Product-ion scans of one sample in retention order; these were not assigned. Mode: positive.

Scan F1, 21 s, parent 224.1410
m/z	int (%)
165.0552	100
93.0702	33
121.0660	27
167.9088	12
166.0595	11
101.9533	8
97.9691	7
79.0553	7
166.9595	4
58.0646	4
60.0810	4
138.9688	4
120.9533	4
122.0664	3
141.9603	3
119.0510	3
91.0541	3
141.9375	3
94.0732	3
149.8985	2
137.9614	2
153.9225	2

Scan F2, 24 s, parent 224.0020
m/z	int (%)
182.9032	100
165.0553	56
93.0699	22
121.0658	20
138.9127	19
181.9045	14
182.9630	12
166.9595	8
166.0585	6
154.9084	5
79.0556	4
101.9498	4
184.9617	4
138.9753	4
60.0780	3
97.9694	3
183.9648	3
183.9029	3
58.0656	3
161.9802	2
167.0619	2
122.0713	2

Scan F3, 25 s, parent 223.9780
m/z	int (%)
90.9772	100
165.0549	19
158.9646	18
93.0705	6
121.0652	5
182.9047	2

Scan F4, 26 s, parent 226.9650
m/z	int (%)
90.9771	100
143.0329	29
158.9657	16
212.0462	8
156.0154	7
169.9126	6
169.9035	5
187.0791	4
166.0453	4
156.0733	3
84.9951	3
73.0270	3
151.9009	3
155.0374	2
110.0587	2
189.9421	2

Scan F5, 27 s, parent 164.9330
m/z	int (%)
82.0150	100
84.9608	71
124.9576	64
123.0560	62
110.0079	30
142.9649	20
126.9470	19
84.0107	17
83.0154	16
126.9621	16
94.9653	15
124.0262	15
118.0888	15
138.0236	12
113.9620	12
84.9360	12
97.9488	11
85.0166	10
150.0490	10
82.9995	9
143.0182	8
83.9994	8

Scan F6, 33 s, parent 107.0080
m/z	int (%)
80.0531	100
95.0068	83
98.9837	69

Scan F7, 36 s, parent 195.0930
m/z	int (%)
138.0675	100
134.9566	29
133.9492	18
118.9250	14
113.9630	14
139.0695	10
79.0237	6
110.0709	6
135.9484	4
115.9376	4
72.9357	4
154.9481	4
152.9430	4
136.9334	4
113.9410	3
179.0059	3
107.0008	3
137.0038	3
116.0043	3
155.9722	3
98.9749	2
132.9614	2

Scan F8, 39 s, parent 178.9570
m/z	int (%)
139.0014	100
134.9568	92
107.0006	81
116.0059	79
97.9681	73
79.0218	46
97.9953	38
141.9594	31
141.0013	24
120.9903	24
84.9610	20
86.0048	18
110.9749	18
140.0152	17
95.9742	13
118.0015	12
98.9756	11
123.9806	10
76.9977	10
61.0106	10
117.0051	8
140.0045	8

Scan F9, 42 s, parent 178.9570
m/z	int (%)
97.9693	100
116.0070	87
134.9570	87
139.0009	84
107.0010	66
97.9949	42
141.9580	41
84.9582	26
86.0038	26
120.9906	25
79.0227	23
95.9747	17
98.9622	14
108.0021	14
118.0016	13
140.0122	12
136.9944	10
98.9898	9
113.9658	8
149.0195	8
76.9976	7
99.9902	7

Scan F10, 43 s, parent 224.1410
m/z	int (%)
165.0555	100
93.0704	33
121.0653	28
166.0587	10
79.0544	9
148.9568	6
119.0495	5
122.0689	4
91.0541	4
146.9960	3
60.0811	3
150.9524	3
58.0644	2
94.0728	2
145.0168	2

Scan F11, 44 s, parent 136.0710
m/z	int (%)
107.0013	100
116.0055	96
119.0359	74
97.9945	47
86.0048	37
98.9619	27
76.9981	24
117.0055	10
108.0177	10
94.0414	8
108.0000	8
79.0240	7
122.0219	7
120.0398	6
98.9896	5
96.9604	5
67.9960	5
121.0397	5
99.0109	5
77.9962	4
109.0146	4

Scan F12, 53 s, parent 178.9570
m/z	int (%)
97.9689	100
139.0004	92
107.0011	88
116.0050	71
141.9603	48
134.9563	37
120.9916	30
97.9944	25
95.9740	19
113.9650	14
84.9594	14
137.0022	13
140.9942	12
86.0040	11
98.9628	11
108.9958	10
79.0219	9
162.9741	8
137.9664	7
136.9588	7
90.9805	7
107.9981	7

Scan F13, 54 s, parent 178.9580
m/z	int (%)
97.9695	100
139.0011	82
107.0009	68
116.0071	44
141.9590	35
134.9576	30
97.9942	24
120.9915	23
86.0054	19
95.9751	15
84.9596	15
98.9624	11
79.0214	10
100.9328	9
108.0025	9
113.9637	7
140.9968	7
140.9609	6
117.0103	6
99.9957	5
78.9979	5
136.9995	5

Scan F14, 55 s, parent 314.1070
m/z	int (%)
136.0626	100
97.0294	34
296.0824	9
137.0647	8
164.0579	5
248.0799	4
179.0371	3
143.0162	3
178.0741	3
250.0949	2
98.0335	2
161.0288	2
278.0671	2
150.9528	2

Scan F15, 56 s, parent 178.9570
m/z	int (%)
139.0007	100
97.9694	96
141.9594	48
116.0060	47
107.0011	43
97.9941	30
134.9557	26
120.9893	18
84.9608	18
95.9757	13
90.9782	12
100.9327	11
86.0042	11
113.9669	11
108.9962	10
140.9956	9
98.9617	8
77.0004	7
139.9632	7
139.9909	6
117.0012	6
157.0104	6

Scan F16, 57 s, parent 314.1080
m/z	int (%)
136.0627	100
97.0287	35
137.0650	8
296.0818	7
164.0577	6
143.0166	5
153.0181	5
179.0359	5
178.0723	4
161.0267	4
250.0936	3
248.0801	3
237.9956	3

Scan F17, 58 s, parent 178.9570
m/z	int (%)
97.9701	100
139.0013	90
141.9598	48
107.0009	38
116.0058	36
134.9571	33
97.9940	33
120.9897	26
84.9621	16
86.0038	13
100.9342	13
95.9743	11
98.9613	8
77.0006	7
107.9965	7
79.0234	7
147.0450	6
108.9973	6
140.9995	5
157.0129	5
140.0026	5
98.9849	5

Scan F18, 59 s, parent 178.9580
m/z	int (%)
97.9694	100
139.0016	73
107.0010	42
141.9590	33
134.9556	28
116.0065	27
97.9940	16
100.9308	12
120.9901	11
95.9744	11
98.9617	10
84.9599	10
76.9991	8
98.9912	7
137.9652	6
113.9640	6
140.9923	5
140.0048	5
157.0120	5
123.9729	4
79.0215	4
139.9607	4

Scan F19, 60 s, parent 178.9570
m/z	int (%)
97.9693	100
139.0014	62
141.9598	41
116.0069	35
107.0010	28
120.9897	18
134.9594	16
95.9741	15
97.9971	13
84.9591	11
98.9632	9
61.0119	8
79.0206	7
119.0505	7
139.9664	6
107.9989	6
67.9913	6
99.9918	6
118.0895	5
113.9645	5
117.0046	5
86.0061	5

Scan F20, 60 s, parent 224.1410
m/z	int (%)
165.0554	100
93.0703	33
121.0658	25
79.0552	8
146.9964	8
166.0596	7
153.9126	7
150.9509	6
178.9471	6
141.9592	5
148.9545	5
97.9702	4
101.9497	4
134.9579	4
133.9478	3
136.9343	3
117.9561	3
138.9510	3
148.9965	3
101.9239	3
179.9399	3
58.0660	3

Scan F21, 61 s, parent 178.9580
m/z	int (%)
97.9694	100
139.0016	87
141.9585	46
107.0014	38
134.9585	33
116.0056	31
97.9950	15
100.9328	14
120.9911	14
84.9589	13
113.9654	12
86.0063	10
117.0070	8
98.9623	8
90.9797	7
95.9733	7
107.9992	6
140.9475	5
162.9748	5
61.0121	5
140.9941	4
157.0118	4

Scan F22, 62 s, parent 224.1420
m/z	int (%)
165.0553	100
93.0712	30
121.0656	28
79.0543	12
166.0594	10
97.9685	8
148.9579	8
101.9507	7
146.9972	7
119.0491	6
122.0669	6
150.9500	6
133.9499	5
153.9104	5
141.9577	4
167.9125	4
134.9588	4
140.9527	3
178.9383	3
94.0743	3
182.9613	3
138.9717	3

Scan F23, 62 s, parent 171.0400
m/z	int (%)
112.9572	100
96.9614	96
130.9671	87
89.9405	80
153.0192	72
128.9522	61
109.0292	44
127.0403	40
107.0134	24
125.0234	16
97.9636	11
81.0338	10
131.9322	10
72.9366	9
113.9610	9
71.9294	9
131.9692	8
89.0705	7
158.0823	7
129.9533	5
126.0246	5
114.9477	5

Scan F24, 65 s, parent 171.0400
m/z	int (%)
153.0187	100
109.0287	71
89.9402	51
112.9563	48
96.9618	46
127.0392	45
130.9673	41
125.0242	34
128.9516	29
107.0140	23
81.0338	16
154.0215	13
113.9627	8
135.0093	7
128.0443	7
110.0319	6
71.9290	5
131.9318	5
129.9514	4
97.9620	4
72.9383	4
131.9685	3

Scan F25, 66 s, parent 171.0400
m/z	int (%)
153.0197	100
109.0292	57
112.9561	56
130.9674	53
96.9613	46
127.0405	46
89.9409	45
128.9519	33
125.0244	28
107.0135	22
81.0341	13
71.9292	10
135.0079	9
113.9638	8
154.0229	8
131.9311	6
110.0342	6
97.9633	6
128.0430	5
129.9503	4
131.9686	4
89.0727	4

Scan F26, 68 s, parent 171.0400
m/z	int (%)
112.9566	100
130.9673	91
89.9404	89
96.9619	79
128.9516	57
153.0192	46
109.0292	30
127.0405	19
107.0129	17
125.0248	15
113.9604	14
71.9283	13
72.9369	9
89.0720	7
129.9559	7
131.9661	7
131.9281	6
135.0074	6
154.0204	6
71.9522	4
111.9844	4
97.9653	4

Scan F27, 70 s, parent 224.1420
m/z	int (%)
165.0555	100
93.0704	38
121.0650	20
166.0580	13
141.9603	7
101.9521	7
97.9688	5
79.0552	5
119.0503	5
186.9684	4
140.9622	4
146.9934	3
123.0516	3
167.0658	3
182.9628	3
133.9492	3
164.9867	3
113.9653	3
142.9821	3
148.9554	2
178.0730	2
58.0646	2

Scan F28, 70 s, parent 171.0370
m/z	int (%)
130.9675	100
112.9574	92
89.9400	85
96.9611	83
128.9511	63
153.0198	16
113.9627	14
71.9291	13
129.9517	13
72.9374	10
131.9674	7
109.0255	7
89.0716	7
107.0167	7
131.9313	6
127.0398	5
114.9504	5
133.9302	5
81.0325	5
70.9576	5
158.0840	4
97.9620	4

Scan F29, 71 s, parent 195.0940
m/z	int (%)
138.0676	100
155.0027	41
133.9489	35
113.9644	24
118.9252	22
134.9577	17
135.0442	16
157.9667	12
111.0127	10
139.0678	9
136.9320	7
72.9374	6
110.0700	6
155.9725	5
115.9387	5
114.9470	5
129.0257	5
136.0483	4
111.9616	4
116.0058	4
165.0237	3
139.9554	3

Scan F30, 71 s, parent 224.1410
m/z	int (%)
165.0547	100
93.0711	35
121.0645	27
140.9641	13
79.0542	9
166.0598	8
97.9690	7
141.9576	4
101.9515	4
77.0377	4
137.9645	4
94.0745	4
181.9947	4
58.0657	3
141.9709	3
183.9724	3
167.9125	3
91.0535	3
60.0788	3
177.0527	3
122.0662	3
119.0533	2

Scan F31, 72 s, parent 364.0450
m/z	int (%)
143.9870	100
204.9989	87
214.0299	81
248.9873	77
203.9909	70
222.0020	62
188.9683	45
141.9719	42
242.0236	41
286.0139	37
249.9962	24
247.9800	21
185.9967	18
196.0162	16
187.9762	15
205.9987	14
140.9624	13
170.9150	13
150.9513	11
215.0324	10
246.9877	9
206.9968	9

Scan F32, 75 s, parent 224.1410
m/z	int (%)
165.0555	100
121.0657	32
93.0703	28
166.0598	10
101.9502	8
58.0645	7
140.9641	6
97.9704	5
113.9628	5
167.9148	5
133.9487	5
79.0558	4
60.0800	4
147.0007	4
137.9663	4
136.9288	4
141.9615	3
122.0661	3
91.0532	3
138.9693	3
119.0502	3
141.9422	2

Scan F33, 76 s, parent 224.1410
m/z	int (%)
165.0558	100
121.0662	30
93.0717	29
166.0585	11
119.0502	8
97.9697	6
60.0802	6
79.0542	5
141.9581	4
165.9112	4
58.0622	3
101.9508	3
178.9486	3
58.0677	3
137.9655	3
134.9581	3
101.9237	3
182.9606	3
94.0738	3
122.0727	2
167.9149	2
146.9922	2

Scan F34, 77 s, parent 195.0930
m/z	int (%)
138.0671	100
133.9489	73
118.9250	41
134.9577	36
113.9645	26
135.0448	20
136.9325	17
115.9377	9
110.0714	9
139.0710	9
163.0864	8
72.9386	8
121.0773	8
181.0963	7
135.0932	6
105.9151	5
135.9573	4
152.9493	4
132.9589	4
136.0465	4
155.0309	3
114.9483	3

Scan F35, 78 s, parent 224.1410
m/z	int (%)
165.0559	100
121.0660	31
93.0710	19
166.0581	10
79.0546	9
119.0468	8
97.9698	8
141.9598	7
101.9496	5
58.0653	5
148.9545	5
122.0683	4
138.9668	4
167.9127	4
150.9515	3
146.9990	3
79.0212	3
113.9639	3
91.0546	3
165.9146	3
94.0745	2
136.9330	2

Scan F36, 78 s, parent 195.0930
m/z	int (%)
138.0668	100
133.9486	70
118.9254	49
134.9557	39
113.9646	28
135.0455	23
136.9311	14
115.9377	12
72.9374	10
139.0712	8
155.9752	7
163.0875	6
79.0239	5
61.0098	5
114.9462	5
110.0745	5
100.9144	4
105.9181	4
113.9401	4
121.0756	4
178.9478	4
119.9254	3

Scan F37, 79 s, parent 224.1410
m/z	int (%)
165.0552	100
93.0713	34
121.0662	33
97.9690	9
101.9493	9
166.0583	7
119.0502	7
79.0546	6
133.9484	6
141.9578	6
150.9518	5
165.9093	5
146.9959	4
58.0653	4
142.9526	3
182.9580	3
148.9546	3
60.0801	3
120.0514	3
147.0439	3
163.0359	2
125.0579	2

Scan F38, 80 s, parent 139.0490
m/z	int (%)
98.9620	100
102.0120	84
76.9984	32
111.0452	31
100.9580	28
107.0010	26
86.0054	26
98.9855	25
97.9686	20
121.0295	13
83.0502	12
80.9461	12
67.9923	8
56.9644	7
108.9615	7
121.9717	7
97.0280	6
68.9983	6
96.9587	6
62.9970	5
110.0716	5
93.0309	5

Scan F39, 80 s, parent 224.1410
m/z	int (%)
165.0554	100
93.0695	35
121.0658	30
166.0576	8
79.0546	7
101.9505	7
97.9717	6
119.0493	5
58.0651	4
137.9654	4
165.0246	3
77.0396	3
165.9114	3
136.9345	3
165.0801	3
182.9624	2
116.0722	2
60.0815	2
185.8995	2

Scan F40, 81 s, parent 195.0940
m/z	int (%)
138.0669	100
133.9481	45
118.9251	38
113.9647	25
134.9554	25
135.0447	19
115.9398	13
136.9286	9
136.9374	8
72.9372	7
110.0719	5
139.0706	4
113.9420	4
114.9494	3
61.0135	3
135.9444	3
79.0211	3
120.9200	3
107.0530	3
105.9190	2
172.9780	2
150.9555	2

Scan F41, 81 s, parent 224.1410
m/z	int (%)
165.0548	100
93.0706	32
121.0661	32
166.0574	14
97.9684	8
79.0559	8
58.0649	5
141.9583	5
113.9657	4
182.9722	4
150.9507	4
60.0819	4
101.9526	4
142.9523	3
163.0406	3
91.0502	3
137.9639	3
167.9120	3
174.0345	3
133.9470	3
153.9115	3
119.0494	3

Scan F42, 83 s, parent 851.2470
m/z	int (%)
409.0907	100
410.0941	20
425.0840	19
563.1180	18
559.1215	13
681.1517	10
275.0581	9
123.0426	9
411.0933	9
412.1072	8
273.0388	8
426.0839	8
425.0993	7
424.0853	7
275.0451	7
423.0761	7
699.1731	6
411.1199	6
561.1191	5
545.1061	4
560.1301	4
245.0816	4

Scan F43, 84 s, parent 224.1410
m/z	int (%)
165.0554	100
93.0697	39
121.0662	30
166.0547	23
79.0539	10
97.9702	9
101.9521	8
138.9708	5
58.0641	5
161.9427	4
91.0535	4
119.0459	4
60.0810	4
209.0919	4
136.0406	4
165.0228	4
136.9362	3
122.0679	3
133.9468	3
146.9960	3
141.9588	3
101.9244	3

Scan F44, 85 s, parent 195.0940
m/z	int (%)
138.0669	100
133.9492	50
113.9642	34
118.9248	34
134.9557	23
135.0467	10
72.9374	10
115.9398	9
110.0717	7
139.0714	5
136.9284	5
136.9383	5
136.0451	4
114.9458	4
111.9838	4
132.9548	4
113.9426	3
71.9519	3
79.0217	3
179.0761	3
100.9152	3
134.9210	3

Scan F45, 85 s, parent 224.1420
m/z	int (%)
165.0552	100
93.0705	31
121.0651	30
166.0584	17
97.9691	14
79.0545	8
101.9518	5
133.9488	5
94.0753	5
119.0518	5
141.9599	4
58.0649	4
118.9235	4
113.9649	3
137.9643	3
182.9613	3
209.0956	3
91.0541	3
70.0652	3
138.9639	3
181.0901	2
174.0198	2

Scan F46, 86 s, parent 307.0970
m/z	int (%)
139.0396	100
230.9164	26
140.0432	11
181.0504	10
231.0647	8
163.0396	8
151.0394	7
207.0680	7
273.0778	6
169.0502	6
189.0548	6
123.0442	4
223.0595	4
205.0834	4
175.0742	3
247.9772	3
195.0685	3
247.0559	3

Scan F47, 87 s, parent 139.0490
m/z	int (%)
102.0142	100
98.9616	79
98.9840	46
111.0444	44
100.9571	25
93.0343	16
86.0039	16
76.9986	15
107.0041	13
97.9710	13
83.0519	12
122.0609	10
68.9981	9
97.9924	8
116.9705	8
96.9634	8
80.9749	7
60.9848	7
121.0321	6
79.0224	6
80.9482	6
121.9734	6

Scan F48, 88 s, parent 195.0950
m/z	int (%)
138.0675	100
133.9489	50
113.9645	32
118.9252	31
134.9557	25
135.0442	16
72.9374	13
115.9389	13
136.9304	9
139.0695	6
114.9481	6
105.9189	5
110.0751	5
79.0213	4
151.0879	4
100.9158	3
111.9825	3
85.9433	3
94.9642	3
115.9615	3
113.9385	3
112.9784	3

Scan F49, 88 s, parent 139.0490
m/z	int (%)
98.9623	100
102.0132	93
111.0452	78
86.0049	32
100.9569	23
98.9837	21
121.9719	16
121.0302	15
80.9466	13
93.0330	13
76.9988	12
96.9619	10
97.9678	9
83.0492	9
67.0533	7
65.0387	6
80.9746	6
68.9949	6
97.9964	5
60.9848	5
97.0309	5
120.0274	5

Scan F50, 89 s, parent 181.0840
m/z	int (%)
163.0622	100
138.0673	68
137.0830	44
135.0672	20
110.0718	18
108.0565	12
164.0650	11
97.9695	8
139.0695	6
96.0569	5

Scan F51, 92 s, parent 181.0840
m/z	int (%)
97.9694	100
163.0399	76
163.0624	65
138.0668	48
141.9591	38
137.0827	28
135.0446	24
135.0679	17
110.0717	14
108.0570	12
164.0414	11
164.0626	10
153.0568	9
113.9640	8
98.9634	8
139.0404	6
100.9335	6
107.0495	5
122.0591	5
95.9750	5
139.0010	5
139.0681	4

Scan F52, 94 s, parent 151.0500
m/z	int (%)
113.9646	100
123.0445	43
72.9377	37
133.0293	21
111.9687	8
95.0506	8
70.9586	5
77.0388	4
124.0457	3
105.0350	3
107.0552	3
136.0425	3
107.0475	3
125.0552	3
67.0539	3
132.9429	2
79.0542	2
70.9420	2

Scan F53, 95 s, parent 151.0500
m/z	int (%)
113.9642	100
72.9372	44
123.0459	12
111.9684	7
133.0301	5
70.9587	3
70.9415	3
132.9398	2

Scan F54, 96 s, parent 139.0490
m/z	int (%)
102.0137	100
98.9611	74
111.0448	33
98.9848	29
100.9575	25
121.0297	20
86.0038	17
76.9994	15
97.9927	13
107.0030	13
121.0778	12
121.9719	11
120.0279	10
93.0342	8
60.9856	8
116.0061	7
96.0194	7
58.9862	7
80.9440	6
65.0394	6
116.9744	6
80.9752	6

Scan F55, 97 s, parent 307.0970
m/z	int (%)
139.0400	100
163.0406	12
181.0496	11
140.0438	8
151.0397	8
247.0619	7
230.9173	5
169.0502	3
223.0604	3
195.0664	3
289.0717	2
153.0548	2

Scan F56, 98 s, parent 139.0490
m/z	int (%)
102.0130	100
98.9609	77
98.9856	43
111.0453	32
76.9984	20
121.0304	20
100.9587	18
60.9861	15
86.0045	13
97.9679	12
120.0233	11
79.0217	10
80.9455	10
121.9716	8
121.0750	6
96.9610	6
95.0491	6
115.0527	6
110.0743	5
99.9632	5
126.0341	4
107.0008	4

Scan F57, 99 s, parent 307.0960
m/z	int (%)
139.0398	100
230.9167	12
151.0406	11
163.0398	10
181.0495	10
247.0617	9
140.0415	8
207.9455	7
136.0611	4
169.0489	4
275.0575	3
123.0443	3
223.0580	2
289.0654	2
195.0632	2

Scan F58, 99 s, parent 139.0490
m/z	int (%)
98.9611	100
102.0124	83
98.9854	60
100.9569	33
115.0566	25
111.0444	19
86.0057	18
116.0049	15
93.0340	12
120.0253	10
109.0276	10
97.9972	9
60.9879	9
121.9734	9
80.9453	8
76.9956	7
81.0299	7
97.9693	7
79.0201	7
86.9987	7
121.0301	7
110.0697	6

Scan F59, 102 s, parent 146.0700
m/z	int (%)
89.9419	100
112.9565	100
96.9605	79
114.9872	52
130.9678	49
103.9581	46
118.0672	45
134.9188	45
79.0219	36
105.9801	31
116.9111	24
62.0190	24
91.0582	19
119.0518	19
115.9868	18
97.9661	15
108.0163	14
121.0269	14
130.9438	13
106.9808	13
77.0367	12
128.9500	11

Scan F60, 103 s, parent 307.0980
m/z	int (%)
139.0398	100
230.9164	24
163.0393	13
181.0500	8
140.0427	8
151.0391	6
249.8678	6
169.0493	5
223.0584	4
265.9796	3
153.0195	3
168.9187	2
229.0435	2
195.0613	2
266.9639	2
289.0711	2

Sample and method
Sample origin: Camellia sinensis
Study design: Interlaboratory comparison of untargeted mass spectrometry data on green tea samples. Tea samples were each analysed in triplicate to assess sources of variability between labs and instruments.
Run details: material: green tea
Title: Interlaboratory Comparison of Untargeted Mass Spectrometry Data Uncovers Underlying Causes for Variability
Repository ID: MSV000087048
